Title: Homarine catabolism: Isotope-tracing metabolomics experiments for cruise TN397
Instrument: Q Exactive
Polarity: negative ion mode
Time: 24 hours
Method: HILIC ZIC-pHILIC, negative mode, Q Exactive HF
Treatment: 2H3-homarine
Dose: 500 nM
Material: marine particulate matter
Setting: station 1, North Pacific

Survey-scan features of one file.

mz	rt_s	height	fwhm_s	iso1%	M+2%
204.0884	443	6.3e4	15	-	-
129.0181	443	6.1e4	7	-	-
117.0193	443	5.8e4	25	-	-
183.0670	443	5.5e4	28	-	-
174.0666	443	5.3e4	8	-	-
203.0933	443	5.3e4	20	-	-
158.0715	443	4.7e4	21	-	-
80.0106	443	4.3e4	14	-	-
187.0730	443	4.1e4	5	-	-
103.0388	444	3.9e4	9	-	-
339.1232	444	3.8e4	6	-	-
93.0195	445	4.7e4	21	-	-
256.0859	446	8.1e4	31	-	-
68.0242	446	5.0e4	16	-	-
178.0615	446	4.8e4	34	-	-
109.0049	446	3.9e4	10	-	-
139.0156	447	1.8e5	9	-	-
77.9684	447	3.8e4	12	-	-
122.9746	451	5.2e4	17	-	-
147.0302	451	4.3e4	14	-	-
99.0552	451	4.1e4	19	-	-
122.0349	452	2.9e5	43	-	-
228.0886	452	3.8e4	15	-	-
61.0174	453	2.6e5	5	-	-
182.0485	453	9.6e4	12	-	-
95.0602	453	4.5e4	12	-	-
61.0023	453	1.2e5	14	-	-
95.9510	453	5.1e4	10	-	-
235.9533	454	8.2e4	13	-	-
143.0352	454	4.9e4	19	-	-
169.0511	454	4.5e4	13	-	-
302.0006	455	1.3e5	9	-	-
150.0163	455	6.7e4	16	-	-
119.0344	455	4.1e4	12	-	-
159.0290	456	2.9e5	7	-	-
129.0183	456	6.2e4	8	-	-
61.0360	457	7.1e4	62	-	-
79.9561	457	6.2e4	61	-	-
76.9868	458	3.2e5	6	-	-
140.0455	458	1.0e5	21	-	-
101.0345	458	7.0e4	35	-	-
94.0399	458	6.9e4	6	-	-
116.0342	458	6.7e4	8	-	-
126.9862	458	5.5e4	5	-	-
146.0544	458	5.3e4	52	-	-
257.9390	458	4.4e4	9	-	-
155.0354	459	4.4e4	21	-	-
212.0175	459	3.7e4	14	-	-
124.0705	460	4.2e4	30	-	-
154.9465	461	1.6e5	29	-	-
146.0450	461	7.3e4	10	-	-
77.9684	461	5.6e4	23	-	-
115.0033	461	5.2e4	9	-	-
61.0175	464	3.1e5	8	-	-
170.9961	464	1.2e5	23	-	-
194.9055	465	6.7e4	19	-	-
206.0462	465	4.0e4	9	-	-
155.0011	466	1.3e5	14	-	-
337.9061	466	5.2e4	34	-	-
109.0508	466	4.4e4	16	-	-
143.0704	466	3.7e4	6	-	-
61.0359	467	7.7e4	13	-	-
208.1099	467	7.6e4	16	-	-
173.9568	467	5.7e4	17	-	-
93.0446	468	4.0e4	7	-	-
139.9371	470	4.0e4	22	-	-
239.1128	470	3.9e4	6	-	-
115.0502	470	3.9e4	5	-	-
115.0025	470	3.9e4	8	-	-
164.0822	471	7.5e4	10	-	-
191.0568	471	5.6e4	7	-	-
78.9656	471	5.3e4	33	-	-
79.0289	471	5.3e4	11	-	-
117.0447	471	4.2e4	10	-	-
149.0540	471	3.8e4	6	-	-
135.0666	472	1.2e5	16	-	-
174.0665	472	4.4e4	10	-	-
191.0932	472	4.0e4	6	-	-
179.0566	473	5.1e4	5	-	-
158.0715	473	4.7e4	15	-	-
116.0342	473	4.5e4	10	-	-
85.0031	473	4.1e4	10	-	-
147.0302	473	4.1e4	9	-	-
185.0824	474	7.0e4	29	-	-
200.0936	474	6.2e4	12	-	-
139.0504	474	5.4e4	8	-	-
108.9954	474	4.1e4	8	-	-
91.0389	476	6.4e4	34	-	-
150.0299	476	5.4e4	14	-	-
100.9845	478	1.1e5	84	-	-
208.1099	478	5.2e4	5	-	-
215.0095	478	4.0e4	12	-	-
215.0998	479	8.0e4	10	-	-
80.0106	479	4.3e4	34	-	-
124.0265	479	3.8e4	8	-	-
116.0706	480	3.0e5	12	-	-
102.0549	480	1.9e5	122	-	-
61.0042	480	9.7e4	12	-	-
157.0070	481	1.3e5	5	-	-
226.9384	481	5.4e4	25	-	-
112.9981	482	2.0e5	19	-	-
93.0195	482	1.5e5	14	-	-
68.0242	482	1.4e5	16	-	-
61.0269	482	1.3e5	17	-	-
112.0141	482	1.0e5	18	-	-
85.0395	482	7.1e4	27	-	-
100.0029	482	6.9e4	6	-	-
96.0192	482	6.1e4	6	-	-
178.0714	483	3.8e5	13	11	-
226.0541	483	3.5e5	39	-	-
210.0591	483	2.8e5	20	-	-
214.0792	483	1.4e5	31	-	-
283.6372	483	4.9e4	6	-	-
195.9974	484	1.1e5	5	-	-
129.0911	484	1.1e5	67	-	-
82.9597	484	9.5e4	12	-	-
197.9953	484	9.2e4	9	-	-
212.1314	485	4.6e4	5	-	-
277.9221	485	1.2e5	7	-	-
92.0494	486	1.6e5	26	-	-
160.0506	486	1.3e5	4	-	-
190.0728	486	9.2e4	13	-	-
214.0809	487	1.7e5	27	-	-
107.0370	487	1.0e5	13	-	-
212.0173	487	8.1e4	11	-	-
117.0910	487	6.2e4	15	-	-
180.8263	488	1.8e5	20	-	-
174.9061	488	1.3e5	21	-	-
228.0696	488	1.1e5	10	-	-
253.8834	488	9.6e4	8	-	-
95.9749	488	8.7e4	12	-	-
255.8816	488	8.0e4	9	-	-
84.0079	489	2.2e5	96	-	-
71.0126	489	1.3e5	9	-	-
220.8939	489	6.0e4	7	-	-
91.0209	490	3.1e5	93	-	-
267.0737	490	1.7e5	9	-	-
78.9305	490	1.3e5	23	-	-
218.8959	490	1.1e5	19	-	-
290.0069	490	1.0e5	42	-	-
332.8592	490	9.6e4	16	-	-
93.0334	491	3.6e5	92	-	-
101.0596	491	2.8e5	94	-	-
74.0236	491	2.2e5	14	-	-
101.0232	491	8.6e4	23	-	-
160.8422	492	2.2e5	19	-	-
61.0360	492	1.4e5	22	-	-
78.9047	492	1.1e5	20	-	-
138.0187	492	1.1e5	44	-	-
78.9311	492	1.0e5	11	-	-
175.8710	492	8.0e4	8	-	-
115.0753	493	3.2e5	113	-	-
80.9021	493	1.4e5	23	-	-
100.0393	493	1.3e5	32	-	-
96.9106	495	2.1e5	17	-	-
141.0006	495	1.6e5	41	-	-
292.0048	495	1.2e5	25	-	-
61.0365	495	1.1e5	19	-	-
256.2363	495	9.2e4	11	-	-
158.8442	496	1.3e5	26	-	-
256.8789	496	1.2e5	6	-	-
61.1153	497	3.1e5	42	-	-
78.8807	497	2.8e5	15	-	-
168.0493	497	1.3e5	153	-	-
78.9051	497	1.0e5	11	-	-
80.7276	497	8.0e4	8	-	-
255.8812	497	7.8e4	6	-	-
141.9217	497	7.2e4	7	-	-
301.8885	498	3.7e5	9	-	-
303.8865	498	3.3e5	10	-	-
78.9542	498	1.6e5	20	-	-
177.8688	498	1.2e5	16	-	-
303.6812	498	1.1e5	35	-	-
115.0389	498	9.3e4	44	-	-
284.2677	498	6.2e4	6	-	-
215.0738	499	2.0e5	36	-	-
80.9535	499	1.9e5	23	-	-
162.8402	499	1.2e5	11	-	-
408.8083	499	9.9e4	7	-	-
61.0014	499	3.8e5	5	-	-
94.9126	499	2.6e5	17	-	-
121.0285	499	1.6e5	88	-	-
155.0011	500	2.3e5	9	-	-
184.8223	500	2.0e5	32	-	-
264.7366	500	1.8e5	21	-	-
143.9196	500	6.9e4	13	-	-
133.0398	502	4.0e5	5	-	-
113.0345	502	4.0e5	5	-	-
174.0779	502	3.9e5	6	-	-
96.0556	502	3.9e5	4	-	-
96.9589	502	3.9e5	4	-	-
161.0460	502	3.7e5	6	-	-
127.0503	502	3.7e5	6	-	-
111.0189	502	3.6e5	5	-	-
137.0347	502	3.5e5	6	-	-
117.0194	502	3.5e5	5	-	-
160.0509	502	3.4e5	4	-	-
190.0729	502	3.3e5	6	-	-
116.0243	502	3.3e5	5	-	-
173.0461	502	3.2e5	6	-	-
